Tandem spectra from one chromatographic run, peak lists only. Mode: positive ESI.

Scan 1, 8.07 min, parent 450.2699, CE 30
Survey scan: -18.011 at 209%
peakList = [(126.4252, 1000), (155.5238, 891), (91.7362, 803), (115.0295, 786)]

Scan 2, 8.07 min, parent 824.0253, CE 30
peakList = [(184.0731, 1000), (340.3214, 46), (202.1073, 43), (766.5388, 42), (524.3165, 37), (184.0519, 34)]

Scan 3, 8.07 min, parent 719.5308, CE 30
peakList = [(184.0734, 1000), (185.0769, 389), (186.0776, 189), (225.1152, 106), (136.0818, 91), (97.9788, 77)]

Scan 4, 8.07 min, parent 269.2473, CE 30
peakList = [(232.2874, 1000), (55.0491, 985), (204.9321, 977), (158.8452, 967), (205.2060, 952), (170.9433, 917), (167.7986, 892), (164.8019, 889), (202.0724, 889), (84.9150, 884), (64.8864, 879), (234.8255, 860), (112.1056, 855), (93.9459, 843), (95.1307, 833), (79.1113, 817), (215.9477, 817), (85.9190, 798), (244.2093, 793)]

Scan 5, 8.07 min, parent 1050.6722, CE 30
peakList = [(202.1078, 1000), (123.1171, 979), (285.1819, 864), (216.1238, 796), (184.1701, 640), (166.1599, 535), (485.2868, 471), (1050.6708, 402), (367.2593, 363), (324.2202, 301), (768.4769, 297), (245.1498, 261), (568.3643, 258), (568.2488, 248), (217.8764, 226), (248.0040, 224)]

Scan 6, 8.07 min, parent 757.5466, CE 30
peakList = [(184.0732, 1000), (185.0768, 267), (186.0786, 205), (149.1332, 59)]

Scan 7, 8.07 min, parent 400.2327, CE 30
peakList = [(168.0169, 1000), (75.4398, 972), (168.4816, 952), (156.3268, 940), (60.3100, 910)]

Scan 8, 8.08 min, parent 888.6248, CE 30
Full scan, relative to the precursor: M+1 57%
peakList = [(184.0735, 1000), (331.1204, 92), (373.5798, 90), (100.1268, 90)]

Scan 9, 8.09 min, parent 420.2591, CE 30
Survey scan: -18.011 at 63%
peakList = [(51.8454, 1000), (80.6831, 960), (92.1773, 872), (50.4528, 853), (81.4757, 833), (195.9522, 792)]

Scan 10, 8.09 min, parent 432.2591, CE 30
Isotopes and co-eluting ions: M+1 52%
peakList = [(409.2046, 1000), (108.9079, 972), (287.7800, 937), (276.7111, 893)]

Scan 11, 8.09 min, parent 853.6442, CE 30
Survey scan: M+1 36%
peakList = [(670.4880, 1000), (146.9812, 874), (184.0736, 702), (794.4800, 334), (669.4760, 161), (648.5070, 157), (308.2827, 140), (147.0175, 135), (407.1275, 132)]

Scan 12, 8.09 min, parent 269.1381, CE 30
peakList = [(170.8672, 1000), (255.2930, 961), (68.7210, 954), (53.8430, 915), (181.0017, 908), (73.6038, 870)]

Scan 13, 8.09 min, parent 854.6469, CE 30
peakList = [(184.0732, 1000), (146.9821, 339), (671.4877, 296), (670.4910, 201), (180.8085, 149), (542.0808, 143), (398.1401, 136)]

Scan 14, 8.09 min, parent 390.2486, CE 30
peakList = [(149.0228, 1000), (142.1838, 177), (86.0035, 175), (158.9545, 168), (89.9953, 167), (70.9796, 166), (280.3156, 149)]

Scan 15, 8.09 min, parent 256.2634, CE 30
peakList = [(256.2628, 1000), (240.1382, 158), (82.8221, 151), (61.8700, 141)]

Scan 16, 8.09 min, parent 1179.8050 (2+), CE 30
peakList = [(184.0729, 1000), (605.4556, 165), (524.3174, 148), (788.5175, 114), (729.4470, 102), (643.4711, 80), (766.5466, 71), (644.4788, 68), (789.5173, 61), (185.0763, 58), (805.5514, 57), (253.0010, 53), (525.3248, 52), (382.2113, 50), (520.4697, 45), (166.4060, 45)]

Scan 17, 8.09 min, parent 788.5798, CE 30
peakList = [(605.4538, 1000), (146.9816, 623), (729.4470, 331), (86.0963, 229), (606.4578, 133), (583.4709, 107), (184.0733, 105), (299.2576, 69), (730.4504, 45), (487.2216, 43)]

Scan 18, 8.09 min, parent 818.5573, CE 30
peakList = [(184.0731, 1000), (185.0766, 208), (186.0771, 55), (86.0962, 48), (526.3046, 36), (684.0573, 33), (568.2895, 32)]

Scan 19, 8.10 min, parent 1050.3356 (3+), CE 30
peakList = [(1050.3395, 1000), (617.9123, 120), (1426.8972, 117), (216.1237, 108), (485.2855, 108), (298.2002, 105), (334.4796, 81)]

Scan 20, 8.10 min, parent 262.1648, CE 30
peakList = [(126.8037, 1000), (65.3629, 943), (81.2247, 914), (53.9065, 911), (82.7615, 888)]

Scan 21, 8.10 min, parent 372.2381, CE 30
peakList = [(63.3903, 1000), (89.0390, 944), (124.8824, 789)]

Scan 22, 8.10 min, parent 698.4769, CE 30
peakList = [(96.3973, 1000), (355.9574, 961), (170.3199, 941), (118.2090, 910), (204.4379, 868), (494.4497, 845), (317.7895, 828), (258.5896, 782)]

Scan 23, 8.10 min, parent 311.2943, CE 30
peakList = [(61.5853, 1000), (64.0750, 841), (78.9590, 827), (62.3118, 762), (87.1960, 749)]

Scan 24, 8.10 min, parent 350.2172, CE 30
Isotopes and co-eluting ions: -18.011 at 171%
peakList = [(138.1794, 1000), (147.0460, 988), (97.0355, 892), (102.0305, 782)]

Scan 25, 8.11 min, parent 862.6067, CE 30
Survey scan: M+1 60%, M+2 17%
peakList = [(184.0733, 1000), (804.5512, 54)]

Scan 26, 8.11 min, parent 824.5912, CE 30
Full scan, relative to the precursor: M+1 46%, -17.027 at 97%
peakList = [(184.0731, 1000), (766.5331, 48)]

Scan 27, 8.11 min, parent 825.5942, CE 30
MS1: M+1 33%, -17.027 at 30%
peakList = [(184.0732, 1000), (643.4691, 673), (146.9815, 321), (767.4479, 148), (185.0764, 108), (621.4871, 78), (337.2730, 35)]

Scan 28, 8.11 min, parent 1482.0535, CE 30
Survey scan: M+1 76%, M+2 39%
peakList = [(184.0732, 1000), (185.0770, 117), (717.5302, 47), (184.0521, 36)]

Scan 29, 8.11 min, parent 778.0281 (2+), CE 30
peakList = [(184.0731, 1000), (594.4581, 110), (605.4564, 83), (718.4480, 50), (524.3138, 35), (788.5199, 33), (729.4457, 33), (606.4569, 32)]

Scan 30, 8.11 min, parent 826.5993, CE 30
peakList = [(643.4691, 1000), (146.9816, 575), (184.0730, 281), (767.4603, 229), (644.4717, 163), (621.4896, 102), (337.2725, 42), (768.4583, 39), (487.2232, 38), (185.0766, 36)]

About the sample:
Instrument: Thermo Orbitrap ID-X Tribrid
Method: positive mode lipidomics, C18
Run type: pooled QC
Run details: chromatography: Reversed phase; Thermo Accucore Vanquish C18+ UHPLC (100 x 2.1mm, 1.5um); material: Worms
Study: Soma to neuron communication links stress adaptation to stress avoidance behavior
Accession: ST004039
